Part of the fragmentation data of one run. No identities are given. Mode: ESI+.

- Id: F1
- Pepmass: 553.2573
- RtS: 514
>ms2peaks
139.1482: 4.92
257.2791: 4.33
305.1436: 4.58
405.1681: 4.58
419.1740: 6.34
420.1815: 7.00
446.3048: 4.83
457.8531: 5.08
485.1639: 4.50
505.2510: 4.92
527.9860: 6.59
533.3757: 4.33
550.2532: 4.83
553.2528: 100.00

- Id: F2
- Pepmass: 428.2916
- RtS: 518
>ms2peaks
97.0282: 8.59
171.1137: 7.36
180.8850: 7.36
226.9525: 28.69
313.2126: 7.21
314.2064: 7.21
323.1860: 9.20
340.1591: 8.28
359.2281: 8.28
362.1993: 7.21
370.2395: 7.51
386.2249: 7.21
425.5152: 8.89
428.2943: 100.00

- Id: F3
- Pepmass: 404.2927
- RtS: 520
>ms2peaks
122.0977: 4.34
133.0649: 3.88
198.0720: 3.22
202.1685: 3.29
221.9974: 3.02
243.2161: 3.16
259.1243: 3.02
273.0478: 3.68
279.1926: 4.01
283.2779: 3.16
307.2191: 5.39
327.2921: 3.68
377.9887: 3.88
404.2907: 100.00

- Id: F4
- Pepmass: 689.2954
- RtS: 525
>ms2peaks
305.6963: 5.10
354.2750: 100.00
355.2295: 11.79
355.2789: 49.44
356.2258: 8.28
356.2867: 31.30
356.3555: 6.69
357.2913: 12.36
359.2936: 6.35
487.1997: 5.44
554.8358: 5.90
557.1915: 5.67
659.2875: 9.52
685.4171: 5.22

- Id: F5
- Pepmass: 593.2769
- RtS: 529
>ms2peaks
263.1639: 1.58
292.1871: 1.61
446.2204: 1.64
447.2162: 2.30
460.2288: 3.42
465.1985: 1.73
505.2185: 2.88
533.2536: 9.88
534.2541: 5.40
535.2571: 1.70
545.2610: 1.79
548.2389: 1.67
565.2805: 2.37
593.2749: 100.00

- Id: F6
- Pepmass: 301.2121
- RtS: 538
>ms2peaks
95.0830: 2.40
123.1151: 2.37
191.1438: 1.46
228.2350: 1.40
239.2352: 2.55
240.2388: 5.67
257.2462: 6.59
258.2497: 31.10
259.2553: 3.86
275.2584: 3.47
276.2598: 8.84
298.3076: 1.97
299.3119: 6.77
301.2109: 100.00

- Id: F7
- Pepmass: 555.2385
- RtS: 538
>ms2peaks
301.2117: 100.00
302.2151: 15.91
555.2355: 10.89

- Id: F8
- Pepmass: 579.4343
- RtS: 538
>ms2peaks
301.2117: 100.00
302.2146: 22.20
579.4337: 69.73

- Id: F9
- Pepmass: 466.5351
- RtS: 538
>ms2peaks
114.0890: 4.81
157.1065: 4.70
186.0231: 5.59
239.1086: 5.59
279.1628: 5.15
285.2142: 5.37
285.2378: 4.70
294.2321: 7.16
349.7925: 6.38
404.3452: 4.81
422.3167: 4.92
463.3891: 4.81
464.3064: 6.26
466.5350: 100.00

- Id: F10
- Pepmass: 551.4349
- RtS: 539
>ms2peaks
295.1949: 78.03
313.2043: 100.00
314.2098: 23.71
331.2179: 41.58
413.3428: 34.01
413.8454: 22.00
422.3466: 70.46
422.8534: 25.44
509.2365: 23.36
515.2447: 22.00
537.2204: 65.97
538.2274: 36.08
549.4133: 35.74
551.4322: 60.84

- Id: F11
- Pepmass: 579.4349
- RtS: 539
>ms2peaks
301.2109: 100.00
302.2141: 16.93
579.4335: 96.09

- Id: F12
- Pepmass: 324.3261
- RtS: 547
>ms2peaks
111.1217: 5.94
119.9250: 4.61
121.1020: 6.64
135.1232: 3.91
139.1107: 5.94
156.1401: 3.59
159.1588: 4.22
191.1808: 4.45
209.1154: 3.67
247.2442: 6.72
265.2492: 11.17
279.2260: 3.99
283.2589: 4.06
324.3248: 100.00

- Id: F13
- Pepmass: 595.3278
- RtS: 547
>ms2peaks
249.1935: 8.04
421.2366: 10.71
422.2385: 9.95
460.2131: 8.54
463.2092: 9.56
479.2521: 19.26
522.2973: 9.06
533.2534: 28.71
534.2608: 14.79
567.2884: 11.61
593.2773: 61.23
593.3544: 8.16
593.3883: 9.31
595.3259: 100.00

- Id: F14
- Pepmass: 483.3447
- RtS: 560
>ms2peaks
140.0725: 1.19
164.1184: 1.45
165.0759: 1.64
168.0604: 2.07
168.9935: 1.51
258.1260: 1.27
258.2731: 1.51
439.1357: 1.48
440.1430: 1.37
441.1333: 1.97
450.7563: 1.21
480.5503: 5.98
481.5519: 5.12
483.3438: 100.00

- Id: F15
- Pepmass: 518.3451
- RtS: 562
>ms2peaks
225.1192: 29.83
229.1446: 23.75
246.1083: 24.30
248.8919: 25.42
253.0506: 44.75
254.1442: 27.61
273.1828: 24.30
276.0838: 60.79
277.0798: 25.42
298.3466: 24.30
314.8571: 32.06
430.3749: 27.61
516.3511: 38.11
518.3395: 100.00

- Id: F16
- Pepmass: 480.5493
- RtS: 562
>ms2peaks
116.0553: 13.43
140.0724: 14.28
169.0653: 12.29
208.0977: 12.00
301.2073: 27.15
302.2197: 14.00
302.7008: 13.43
437.2988: 34.28
439.1345: 16.58
441.1229: 15.15
443.1316: 14.28
453.2737: 15.15
455.3114: 14.28
480.5476: 100.00

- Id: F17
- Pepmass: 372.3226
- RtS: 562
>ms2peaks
110.1064: 10.41
174.9860: 7.28
213.1409: 9.42
328.2219: 10.41
331.1491: 6.12
334.3118: 5.29
335.3164: 6.61
370.1324: 6.45
372.3232: 100.00

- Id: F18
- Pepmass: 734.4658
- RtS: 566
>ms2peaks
140.0387: 10.96
292.1633: 9.56
362.9216: 9.91
443.2948: 10.09
462.3252: 9.74
463.2122: 13.22
517.1279: 10.26
522.5955: 13.75
634.3859: 9.91
684.4266: 29.57
716.4532: 100.00
717.4570: 30.79
718.4700: 14.95
726.5076: 10.09

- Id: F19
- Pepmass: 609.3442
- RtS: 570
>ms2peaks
259.1211: 3.46
301.2100: 4.48
421.2353: 5.25
422.2450: 3.97
435.2399: 4.35
479.2406: 4.93
508.2927: 4.48
522.2961: 12.43
523.3137: 3.72
553.2789: 5.76
581.3031: 7.18
581.3461: 4.16
582.3120: 7.31
609.3409: 100.00

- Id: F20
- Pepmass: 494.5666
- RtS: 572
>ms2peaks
184.8847: 2.06
203.9099: 2.41
226.9553: 1.92
242.2817: 1.97
243.2969: 1.97
259.1340: 2.16
270.3087: 1.82
294.9358: 1.97
316.2253: 2.26
411.1432: 2.16
429.3062: 1.97
455.1273: 1.82
492.5448: 4.18
494.5656: 100.00

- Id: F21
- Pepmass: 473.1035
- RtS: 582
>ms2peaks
116.0536: 18.42
117.0567: 5.85
128.9239: 5.20
158.9697: 6.50
172.1140: 35.86
214.8705: 4.98
286.0320: 8.67
296.0204: 5.20
369.2295: 5.09
443.2366: 5.96
470.8352: 5.85
471.1054: 100.00
471.3254: 5.96
473.1017: 59.38

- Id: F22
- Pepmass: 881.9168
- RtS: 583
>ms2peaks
172.1141: 10.86
173.1211: 4.16
471.1046: 42.11
472.1083: 14.12
473.1030: 29.10
474.1100: 3.52
475.0964: 6.99
520.5667: 3.31
522.5970: 100.00
523.6000: 25.20
524.6053: 8.18

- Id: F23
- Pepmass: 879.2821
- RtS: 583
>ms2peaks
116.0489: 3.78
172.1170: 5.18
286.0326: 4.38
288.0333: 4.38
471.1045: 42.31
472.0495: 3.13
472.1096: 11.56
473.1021: 29.76
474.1002: 5.29
522.5958: 100.00
523.5991: 36.62
524.6016: 9.89
791.7496: 3.46

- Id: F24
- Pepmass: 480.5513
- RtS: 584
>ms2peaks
228.2597: 5.47
269.3018: 4.65
285.2378: 4.86
290.2514: 5.47
382.3092: 23.66
391.1851: 5.06
421.2331: 4.86
423.3215: 5.37
437.3272: 4.96
438.3392: 6.30
441.1230: 5.58
442.0724: 5.27
477.3339: 6.61
480.5486: 100.00

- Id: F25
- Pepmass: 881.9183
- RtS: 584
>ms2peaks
128.1386: 4.15
172.1106: 9.52
226.9518: 7.48
293.7203: 5.13
397.1624: 4.07
471.1042: 44.58
472.1102: 7.32
473.1072: 13.67
474.1064: 8.06
475.1083: 4.31
522.5969: 100.00
523.6003: 51.90
524.5367: 4.07
524.6060: 11.55

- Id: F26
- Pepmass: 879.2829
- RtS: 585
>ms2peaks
116.0553: 7.55
154.9164: 7.26
172.1160: 16.26
323.0609: 7.55
362.9271: 7.40
471.1056: 45.00
472.1052: 23.95
473.0995: 42.53
474.1148: 9.29
475.0979: 13.50
522.5952: 100.00
522.6840: 8.13
523.5958: 55.18
524.6011: 19.89

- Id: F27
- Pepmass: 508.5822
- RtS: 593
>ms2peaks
146.1340: 6.17
182.0596: 5.81
182.0811: 7.12
256.3070: 6.52
270.3155: 4.86
273.1962: 5.81
284.2070: 5.46
313.2103: 6.17
394.0128: 5.58
409.2208: 5.46
462.4217: 4.86
491.3653: 8.07
506.5479: 4.98
508.5796: 100.00

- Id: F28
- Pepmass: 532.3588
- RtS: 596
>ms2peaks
226.9503: 6.91
254.1441: 11.16
299.2066: 5.95
309.1863: 5.63
395.2302: 6.06
465.2143: 16.58
511.5222: 6.38
511.8643: 6.38
521.8612: 7.44
529.3775: 9.35
530.3140: 6.38
530.3749: 7.86
530.5213: 13.28
532.3578: 100.00

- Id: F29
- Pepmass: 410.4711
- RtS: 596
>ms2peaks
113.0687: 6.56
188.2147: 6.01
207.0997: 6.43
249.1745: 7.68
253.1916: 6.15
286.3144: 6.98
303.2655: 8.38
323.2218: 7.82
341.2344: 12.85
345.1845: 6.15
391.3431: 10.33
408.1903: 6.01
408.3189: 17.18
410.4705: 100.00

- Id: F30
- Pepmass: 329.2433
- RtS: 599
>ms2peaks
138.1290: 3.71
158.9607: 6.32
196.0021: 5.05
245.8745: 4.30
252.1210: 4.21
257.2698: 3.79
268.2713: 7.67
286.2793: 20.30
289.1541: 4.80
295.2849: 4.04
326.3365: 6.15
327.2071: 6.74
327.3423: 14.75
329.2425: 100.00

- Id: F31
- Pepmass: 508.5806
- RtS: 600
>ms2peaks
140.9596: 4.44
256.3011: 4.24
270.3137: 4.24
299.8579: 4.15
321.0894: 4.44
344.9408: 4.15
373.7101: 4.93
397.3304: 6.41
448.4057: 4.24
453.7827: 4.34
463.3080: 6.12
465.3280: 4.34
506.7533: 5.33
508.5815: 100.00

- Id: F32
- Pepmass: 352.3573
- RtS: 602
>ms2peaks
111.0796: 8.18
114.0912: 6.40
129.0727: 7.29
205.1169: 5.36
208.1094: 5.95
212.2094: 5.51
247.1180: 5.36
268.0688: 5.65
295.2837: 8.63
305.1438: 5.36
313.2936: 16.22
331.3010: 10.12
350.3250: 6.70
352.3581: 100.00

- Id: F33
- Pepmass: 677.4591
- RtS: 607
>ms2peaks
205.0826: 19.96
226.9526: 25.05
252.8740: 12.34
475.3000: 11.43
490.3596: 13.24
519.3663: 54.64
520.3678: 29.76
561.3140: 12.89
631.4110: 16.15
643.4542: 11.98
644.4526: 15.06
659.4507: 12.71
675.4600: 15.78
677.4565: 100.00

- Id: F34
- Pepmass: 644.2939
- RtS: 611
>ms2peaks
122.0640: 5.42
151.0785: 6.67
211.0425: 4.97
226.9513: 8.59
302.1888: 5.54
345.1922: 5.99
391.2758: 4.97
437.2483: 4.97
442.8639: 7.46
542.2101: 4.97
583.2810: 5.08
642.2765: 10.29
642.4424: 5.54
644.2902: 100.00

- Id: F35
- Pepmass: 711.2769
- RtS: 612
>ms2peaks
226.9490: 11.10
235.1277: 5.83
285.1104: 5.83
371.1713: 10.07
525.8326: 5.72
643.2892: 100.00
644.2883: 55.37
645.2934: 17.16
645.5850: 6.63
665.2737: 22.19
666.2694: 9.84
683.2604: 6.52
684.2845: 7.78
708.4579: 6.06

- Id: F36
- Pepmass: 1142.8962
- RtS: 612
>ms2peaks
341.1992: 3.05
388.8585: 3.41
611.7536: 3.64
621.3041: 100.00
622.1697: 3.64
622.3123: 35.94
623.3108: 7.57
643.2875: 10.75
644.2964: 5.11
645.2907: 3.93

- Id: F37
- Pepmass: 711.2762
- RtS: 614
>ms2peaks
210.0836: 8.04
224.1141: 8.50
226.9476: 8.20
235.1275: 13.81
432.2021: 8.04
549.2073: 8.04
633.2455: 10.62
643.2885: 100.00
644.2908: 44.60
644.4673: 7.59
645.3014: 12.74
665.2643: 31.42
666.2667: 16.99
708.5196: 8.50

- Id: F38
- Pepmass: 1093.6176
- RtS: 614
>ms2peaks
561.2863: 3.16
569.3187: 3.11
621.3065: 100.00
622.3091: 35.30
623.3105: 10.47
643.2873: 3.78
644.3007: 5.38
645.2859: 4.39

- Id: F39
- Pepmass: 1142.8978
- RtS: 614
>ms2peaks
226.9498: 8.22
275.1701: 5.96
357.2733: 5.72
499.3118: 5.72
620.0115: 5.96
621.3042: 100.00
621.3968: 5.72
622.3115: 34.81
623.3101: 12.51
624.3076: 6.92
643.2870: 19.07
644.2933: 10.85
645.4225: 7.63
772.8397: 5.60

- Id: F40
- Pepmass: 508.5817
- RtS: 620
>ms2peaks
132.9894: 3.95
153.0472: 4.11
174.0371: 4.58
178.0855: 5.53
226.9476: 6.40
256.3017: 6.16
257.3056: 3.71
260.8962: 3.95
264.1192: 5.29
488.3762: 3.71
506.2561: 4.27
506.3785: 11.93
506.4545: 3.79
508.5792: 100.00

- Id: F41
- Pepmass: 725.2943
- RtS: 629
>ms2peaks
116.0511: 12.08
226.9489: 22.41
252.8746: 14.94
585.2939: 12.74
591.8574: 11.21
592.8262: 15.60
657.3037: 100.00
658.3117: 33.84
659.3192: 15.16
679.2805: 17.36
681.3002: 11.43
697.3015: 17.80
722.4771: 24.61
722.6652: 12.96

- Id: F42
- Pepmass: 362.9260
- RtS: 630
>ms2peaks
90.9738: 9.90
134.0934: 9.50
158.9628: 75.44
185.1286: 10.30
195.1227: 10.89
205.9217: 8.91
226.9509: 100.00
286.3056: 10.10
303.1516: 10.50
360.2489: 9.31
360.3305: 15.25
361.1980: 10.10
361.2434: 14.06
361.3267: 26.34

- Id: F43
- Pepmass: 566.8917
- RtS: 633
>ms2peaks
158.9637: 26.93
226.9511: 83.94
294.9390: 19.93
295.0043: 12.24
355.2973: 9.09
362.9251: 100.00
363.9319: 9.27
430.9131: 49.12
498.8975: 13.99
532.3881: 9.09
548.6199: 9.79
563.8503: 10.49
564.4216: 11.02
565.3583: 12.94

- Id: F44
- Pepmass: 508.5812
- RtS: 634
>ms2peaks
158.9642: 2.12
227.1754: 1.32
249.9134: 1.18
255.2877: 1.13
270.3145: 1.42
283.3116: 1.35
306.8961: 2.33
374.8688: 1.13
418.3703: 1.13
467.3659: 1.42
505.3176: 1.49
506.4038: 2.17
506.5639: 1.59
508.5803: 100.00

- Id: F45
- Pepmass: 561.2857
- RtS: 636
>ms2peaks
433.1994: 32.37
434.2445: 26.90
435.2496: 73.54
447.2147: 48.73
448.2197: 16.36
461.2316: 44.78
462.2359: 38.06
507.2766: 40.01
534.2610: 30.52
535.2729: 100.00
535.3050: 71.68
536.2758: 26.90
559.3777: 22.16
561.2831: 25.88

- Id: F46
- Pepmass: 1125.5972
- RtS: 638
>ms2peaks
562.2943: 5.45
563.3008: 100.00
564.3038: 35.40
565.3082: 11.41
635.3187: 5.10

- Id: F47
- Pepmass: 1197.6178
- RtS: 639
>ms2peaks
226.9472: 17.18
498.9012: 9.78
561.2855: 7.93
563.2989: 100.00
564.3043: 27.34
565.3017: 10.17
585.2861: 10.83
586.2822: 11.89
634.3017: 9.91
634.8796: 9.64
635.3224: 71.58
636.3236: 24.17
636.9152: 6.87
637.3185: 7.53

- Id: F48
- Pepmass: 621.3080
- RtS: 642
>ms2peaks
158.9579: 7.41
226.9478: 11.72
312.2841: 7.01
352.8937: 8.36
420.7933: 7.01
460.2263: 11.59
461.2310: 7.82
533.2571: 9.03
561.2850: 60.25
562.2850: 22.51
563.2977: 9.57
575.2488: 10.38
593.2734: 11.19
621.3068: 100.00

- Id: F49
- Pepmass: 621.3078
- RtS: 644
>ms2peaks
459.2308: 7.95
461.2356: 8.72
462.2386: 13.02
519.2651: 6.84
522.5903: 12.14
533.2460: 8.17
561.2850: 48.24
562.2897: 14.79
563.2977: 7.84
593.2774: 6.62
618.4150: 6.73
618.4562: 6.95
619.4435: 10.93
621.3083: 100.00

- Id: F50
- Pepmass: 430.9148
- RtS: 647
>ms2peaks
158.9631: 19.13
159.9685: 6.86
203.9074: 6.13
226.9506: 100.00
227.9535: 11.10
228.9569: 14.45
293.0320: 6.71
320.8578: 9.64
362.9292: 9.49
363.2650: 6.27
363.3030: 6.57
373.0219: 5.84
387.0356: 5.84
428.4783: 7.01

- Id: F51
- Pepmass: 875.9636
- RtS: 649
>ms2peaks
158.9634: 7.67
200.9551: 7.81
226.9524: 10.58
349.2160: 6.74
430.9089: 7.28
494.5563: 7.14
522.5954: 100.00
523.5986: 42.72
524.6031: 15.61
601.4542: 7.28
665.1033: 6.35
676.7543: 7.54
705.8535: 6.35
798.0964: 8.47

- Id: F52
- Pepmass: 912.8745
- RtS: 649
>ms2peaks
226.9524: 12.77
242.9321: 8.56
302.2545: 7.35
320.8826: 6.76
362.9269: 6.91
391.3505: 7.21
430.9173: 10.96
466.5203: 9.61
481.3445: 7.06
494.5641: 100.00
495.5670: 28.83
496.5568: 8.41
522.5919: 11.26
774.3345: 6.76

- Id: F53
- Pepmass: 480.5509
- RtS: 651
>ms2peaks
158.9652: 5.86
173.1503: 2.90
226.9591: 3.22
242.2818: 3.22
243.2872: 4.98
256.2983: 4.86
270.3115: 4.92
311.9181: 2.96
341.2460: 2.84
402.3799: 3.34
441.2976: 7.69
442.3072: 4.79
465.5114: 3.22
480.5490: 100.00

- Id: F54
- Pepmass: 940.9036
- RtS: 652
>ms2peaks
158.9654: 8.30
226.9510: 17.21
230.9373: 5.98
430.9090: 5.86
491.8759: 5.74
493.2556: 12.45
494.5645: 20.75
495.5620: 6.59
522.5935: 100.00
523.5971: 45.17
524.5956: 10.13
566.8507: 6.47
644.3295: 5.74
672.7614: 5.49

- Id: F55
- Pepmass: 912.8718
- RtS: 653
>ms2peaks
158.9666: 6.89
226.9498: 13.66
249.1021: 8.19
415.0303: 5.98
482.4886: 6.50
484.5544: 8.84
494.5649: 100.00
495.5677: 44.87
496.5720: 14.70
522.5855: 10.93
523.5939: 6.89
643.8301: 6.37
667.1315: 7.41
881.8486: 5.98

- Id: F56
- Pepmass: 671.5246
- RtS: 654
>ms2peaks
193.0814: 10.51
226.9491: 44.92
232.1398: 11.52
235.1305: 100.00
236.1336: 24.57
243.9366: 13.39
274.1909: 42.21
275.1637: 15.93
362.9271: 13.90
498.8221: 10.34
555.4702: 20.00
625.5169: 18.98
640.4408: 13.90
671.5244: 30.35

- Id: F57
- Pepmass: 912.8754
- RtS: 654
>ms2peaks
135.0490: 8.24
226.9512: 10.47
251.0125: 7.40
252.8859: 7.82
294.9370: 11.45
373.3056: 7.26
430.9044: 7.26
442.8800: 7.40
494.5651: 100.00
495.5159: 9.92
495.5661: 36.45
496.5709: 12.57
497.5724: 11.87
522.5991: 8.94

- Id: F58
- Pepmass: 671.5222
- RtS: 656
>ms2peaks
117.0092: 11.66
226.9498: 24.41
235.1299: 100.00
236.1345: 10.75
274.1907: 12.93
315.2068: 18.58
316.1964: 11.11
352.8309: 12.57
362.9263: 9.84
380.2015: 10.93
513.4161: 9.29
570.3825: 9.29
615.0701: 10.20
667.5637: 9.84

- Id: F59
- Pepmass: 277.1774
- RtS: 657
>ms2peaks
133.0974: 5.17
149.0234: 6.65
177.1307: 9.45
191.1480: 6.79
209.0782: 6.05
222.0097: 7.09
233.1087: 5.32
236.0687: 6.35
238.0421: 7.09
254.0646: 12.26
275.0744: 5.47
275.1238: 14.48
277.1761: 100.00

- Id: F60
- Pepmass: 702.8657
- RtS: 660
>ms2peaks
154.8867: 9.26
158.9620: 28.34
226.9504: 84.81
243.9588: 11.11
252.8810: 9.26
268.1665: 9.63
294.9393: 14.62
362.9269: 29.25
430.9147: 100.00
494.5590: 13.71
498.9041: 24.07
522.6060: 9.44
566.8870: 14.07
700.6163: 10.55

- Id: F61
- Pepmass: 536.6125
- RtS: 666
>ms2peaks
203.0755: 10.30
228.9551: 10.07
284.8484: 9.84
298.3539: 9.84
302.3101: 14.18
302.8883: 10.75
317.8062: 11.90
393.8353: 11.44
435.2864: 13.05
516.3553: 10.07
533.3393: 10.53
534.5858: 10.53
534.6146: 15.78
536.6110: 100.00

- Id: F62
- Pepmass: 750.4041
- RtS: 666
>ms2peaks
226.9506: 46.68
285.1575: 12.21
388.8478: 11.99
441.3492: 11.99
494.5683: 32.13
495.5899: 15.64
614.1583: 12.63
709.3799: 100.00
710.3846: 71.97
711.3765: 60.40
712.3752: 22.69
746.8462: 18.85
747.8281: 11.78
748.6051: 11.57

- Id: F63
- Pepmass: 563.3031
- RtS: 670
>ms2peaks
158.9626: 20.28
226.9503: 52.93
294.9479: 11.30
362.9297: 35.77
363.9331: 12.38
430.9132: 18.42
435.2530: 19.19
447.2185: 17.03
448.2243: 13.00
519.2404: 10.06
535.2656: 10.37
535.3107: 18.12
536.3015: 9.75
563.3029: 100.00

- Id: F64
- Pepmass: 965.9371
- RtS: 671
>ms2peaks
226.9494: 14.77
243.9559: 4.93
301.1348: 5.46
320.8742: 4.82
354.9826: 6.53
468.8600: 4.82
472.9414: 5.03
492.6637: 5.25
494.3685: 5.03
494.5657: 100.00
495.5690: 34.57
619.3831: 4.93
632.7643: 5.14
882.5483: 6.32

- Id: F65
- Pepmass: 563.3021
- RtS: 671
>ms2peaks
158.9632: 27.78
226.9501: 20.98
362.9237: 29.10
430.9107: 10.49
433.2018: 11.15
435.2465: 8.22
436.2566: 8.13
447.2127: 7.75
448.2466: 7.09
507.2686: 6.14
525.4366: 6.62
534.2596: 6.34
535.3019: 6.81
563.2997: 100.00

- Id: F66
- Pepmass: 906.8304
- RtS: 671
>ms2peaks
158.9636: 22.77
226.9501: 100.00
294.9346: 22.20
430.9147: 18.47
494.5642: 58.20
498.8923: 23.32
566.8895: 23.32
623.2894: 17.54
631.2526: 10.26
634.8787: 11.38
635.8651: 10.08
702.8668: 30.22
770.8574: 21.64
903.5995: 18.65

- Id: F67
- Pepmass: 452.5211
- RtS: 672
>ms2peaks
180.9923: 8.96
189.9774: 5.86
216.9323: 6.68
259.0260: 7.82
262.0290: 6.03
273.9039: 7.33
318.8624: 7.00
356.8296: 5.86
407.2168: 8.31
450.2092: 6.51
450.3127: 6.84
450.3592: 6.68
450.7485: 7.17
452.5202: 100.00

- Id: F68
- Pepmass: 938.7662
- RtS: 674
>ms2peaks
158.9613: 25.22
226.9522: 49.78
362.9272: 26.37
494.5717: 16.05
495.5675: 14.45
498.9008: 26.83
522.5959: 100.00
523.6031: 20.18
554.2505: 16.05
566.8833: 13.54
634.8803: 14.45
635.2750: 14.90
669.2967: 14.45
770.8565: 12.84

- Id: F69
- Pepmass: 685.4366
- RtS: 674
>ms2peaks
158.9681: 7.38
191.1423: 7.98
205.0855: 6.63
226.9464: 18.82
230.9287: 6.93
359.2662: 7.08
375.2428: 6.77
424.2696: 6.63
427.2346: 7.08
430.9121: 6.17
447.9042: 6.77
573.7723: 7.23
621.4478: 7.08
685.4351: 100.00

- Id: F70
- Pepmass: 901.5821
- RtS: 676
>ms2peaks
158.9608: 12.08
226.9493: 76.37
494.5647: 12.61
560.2352: 16.52
561.2539: 17.76
562.2534: 13.85
566.8870: 17.41
622.2729: 29.49
623.2868: 50.24
624.2850: 23.97
634.8784: 47.44
702.8708: 16.52
770.8514: 14.39
901.5823: 100.00

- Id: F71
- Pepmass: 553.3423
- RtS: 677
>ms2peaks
441.2149: 11.41
442.2195: 3.37
497.2781: 100.00
498.2806: 32.47
499.2857: 6.34
553.3400: 3.41

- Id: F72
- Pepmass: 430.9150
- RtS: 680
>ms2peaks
135.0585: 3.95
158.9653: 19.87
165.9439: 4.81
184.8927: 4.17
226.9516: 100.00
228.9528: 4.81
274.2136: 4.27
294.9409: 6.20
295.1787: 4.49
296.9904: 4.91
311.2864: 5.13
387.9522: 4.70
429.2447: 5.13
429.3163: 10.04

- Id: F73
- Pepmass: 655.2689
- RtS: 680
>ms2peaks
226.9500: 12.41
328.1681: 11.36
480.1576: 9.61
497.1899: 12.59
512.2070: 10.14
559.2728: 25.00
560.2688: 20.98
567.2580: 11.02
568.2128: 8.92
595.2444: 51.22
596.2363: 14.69
597.2458: 11.19
598.2424: 16.61
655.2664: 100.00

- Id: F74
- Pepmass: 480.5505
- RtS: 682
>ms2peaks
174.9466: 2.29
205.0827: 2.15
206.8336: 2.29
207.1600: 2.34
257.3123: 4.19
295.3155: 2.04
340.3466: 2.24
367.9265: 2.04
420.3839: 2.39
437.3106: 2.39
441.1418: 2.39
441.3027: 4.29
478.3884: 2.29
480.5504: 100.00

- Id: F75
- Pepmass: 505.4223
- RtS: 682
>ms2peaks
184.8846: 100.00
226.9519: 31.49
256.2637: 53.56
320.8730: 32.28
321.8750: 34.64
353.1994: 35.42
371.1663: 35.42
373.1753: 34.64
382.1797: 34.64
388.8573: 33.86
392.3275: 35.42
502.5091: 32.28
503.4076: 60.64
505.4276: 55.91

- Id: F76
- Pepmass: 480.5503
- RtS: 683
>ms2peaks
116.0596: 3.74
137.0969: 3.52
188.1083: 3.23
200.9565: 3.30
242.9215: 2.71
256.3084: 3.16
412.0842: 2.64
437.2815: 2.57
438.4059: 2.71
441.2954: 6.31
441.3739: 3.01
442.2982: 4.18
478.5408: 2.93
480.5486: 100.00

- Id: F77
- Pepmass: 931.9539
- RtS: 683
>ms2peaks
158.9610: 4.36
184.8929: 3.20
226.9514: 13.23
320.8651: 5.74
386.8826: 3.34
388.8528: 3.78
438.5101: 5.81
477.2877: 3.56
494.5644: 100.00
495.5674: 48.83
496.5719: 11.12
691.3240: 3.71
734.5001: 3.71
796.7786: 5.67

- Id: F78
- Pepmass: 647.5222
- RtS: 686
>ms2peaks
226.9509: 15.37
235.1296: 100.00
236.1317: 8.33
287.1660: 7.45
319.2187: 13.05
320.2249: 9.21
321.2404: 21.62
475.4104: 10.57
599.4276: 10.25
600.4269: 12.41
601.5170: 10.17
629.4638: 7.45
645.4708: 44.29
647.5193: 13.05

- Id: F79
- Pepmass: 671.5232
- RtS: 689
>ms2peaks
158.9621: 22.46
226.9532: 28.17
234.1598: 51.07
235.1294: 56.10
235.1611: 21.89
274.1868: 21.89
275.1622: 100.00
276.1632: 31.76
315.1935: 59.81
344.2294: 34.91
345.2381: 43.77
625.5135: 53.37
626.5202: 41.33
671.5184: 39.62

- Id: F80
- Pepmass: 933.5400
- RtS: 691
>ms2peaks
226.9506: 38.55
430.9171: 13.48
493.2495: 9.25
495.5696: 10.69
519.2433: 11.41
520.2438: 26.32
521.2463: 9.25
548.2805: 10.96
575.2597: 10.51
593.2637: 12.49
606.2810: 21.92
607.2893: 9.61
634.2809: 9.08
933.5363: 100.00

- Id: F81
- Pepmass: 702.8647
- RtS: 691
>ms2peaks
158.9635: 54.44
200.9620: 9.98
226.9518: 100.00
264.1820: 9.76
339.0111: 9.76
362.9258: 47.29
430.9142: 69.82
431.9146: 12.15
494.5648: 16.27
498.8989: 24.95
499.9031: 12.79
566.8869: 28.86
621.4739: 10.41
634.8705: 11.50

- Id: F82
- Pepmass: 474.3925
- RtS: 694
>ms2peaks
172.1127: 3.69
196.0938: 100.00
197.0976: 8.62
471.1035: 6.13
472.1072: 5.55
472.4861: 4.89
474.3928: 37.35

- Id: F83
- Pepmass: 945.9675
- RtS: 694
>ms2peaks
226.9582: 12.27
245.1075: 6.26
362.9150: 6.87
395.1122: 5.77
430.9085: 11.04
441.2909: 6.01
493.5565: 5.89
494.5646: 100.00
495.5652: 29.08
498.9062: 7.12
523.5966: 8.59
646.8502: 7.12
903.6573: 6.13
943.4849: 7.98

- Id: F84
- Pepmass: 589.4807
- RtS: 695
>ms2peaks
149.0559: 24.71
150.0674: 10.67
179.0632: 15.01
184.8896: 10.87
261.1808: 21.55
277.1761: 13.05
279.1942: 12.45
293.1748: 9.48
309.2039: 9.88
494.5646: 10.28
521.3825: 11.07
571.4877: 11.27
587.5468: 27.08
589.4796: 100.00

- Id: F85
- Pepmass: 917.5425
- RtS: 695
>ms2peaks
226.9493: 37.11
421.2412: 22.62
430.9104: 22.97
462.2313: 22.27
494.5697: 44.87
495.5659: 51.95
520.2481: 26.51
575.2709: 25.44
593.2723: 22.97
594.2908: 23.67
676.3140: 28.98
885.5156: 77.39
886.5156: 27.20
917.5414: 100.00

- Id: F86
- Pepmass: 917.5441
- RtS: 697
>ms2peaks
226.9520: 68.90
427.8475: 21.26
459.2253: 20.08
494.5621: 53.17
505.2215: 28.34
515.2424: 36.62
520.2390: 35.03
521.2463: 29.93
608.8958: 24.01
714.4024: 22.84
885.5198: 43.70
886.5136: 100.00
887.5226: 43.31
917.5458: 82.67

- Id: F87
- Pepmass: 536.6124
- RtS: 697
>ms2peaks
162.9423: 9.28
175.9536: 7.68
220.8720: 8.22
226.2613: 10.00
226.9496: 13.22
284.2899: 7.32
336.9328: 10.00
453.7887: 8.04
471.3385: 8.04
533.2743: 7.86
533.3386: 10.36
533.8489: 8.22
534.5934: 15.54
536.6104: 100.00

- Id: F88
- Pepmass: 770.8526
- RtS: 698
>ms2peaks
158.9620: 33.52
226.9530: 100.00
227.9512: 14.60
228.9551: 18.35
294.9430: 18.74
362.9238: 55.81
397.0490: 9.47
430.9122: 28.59
498.9028: 28.59
499.8940: 12.62
566.8840: 29.39
634.8776: 18.74
702.8602: 10.06
767.8576: 9.47

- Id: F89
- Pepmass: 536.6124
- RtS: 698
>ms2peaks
158.9582: 6.60
172.1178: 7.55
200.8551: 6.92
282.2631: 7.23
284.3332: 6.92
318.8111: 9.12
329.2472: 6.60
361.1930: 8.02
375.1352: 6.92
520.5890: 8.02
533.4271: 9.28
534.5551: 9.28
534.9863: 9.28
536.6110: 100.00

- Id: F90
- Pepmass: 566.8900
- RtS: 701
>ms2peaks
158.9627: 44.75
226.9511: 100.00
267.2745: 10.28
282.3180: 13.71
287.3194: 11.09
294.9371: 27.22
362.9264: 68.75
430.9120: 59.28
498.8942: 11.09
563.4791: 13.71
564.3051: 11.90
564.6268: 12.30
564.6677: 10.28
564.9218: 18.75

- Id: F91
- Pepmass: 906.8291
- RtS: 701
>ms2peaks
158.9617: 13.12
226.9521: 100.00
294.9366: 13.50
362.9240: 26.81
430.9156: 18.82
498.9012: 20.15
522.2226: 16.35
522.5930: 11.98
523.5954: 14.64
566.8928: 10.83
634.8840: 19.78
702.8682: 23.19
770.8459: 18.44
838.8638: 12.16

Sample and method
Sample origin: Cyanobacteria
Acquired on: maXis
Preparation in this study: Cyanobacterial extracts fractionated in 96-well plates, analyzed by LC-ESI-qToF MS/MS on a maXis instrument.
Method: LC-ESI-qToF MS/MS, maXis
Title: Cyanobacteria
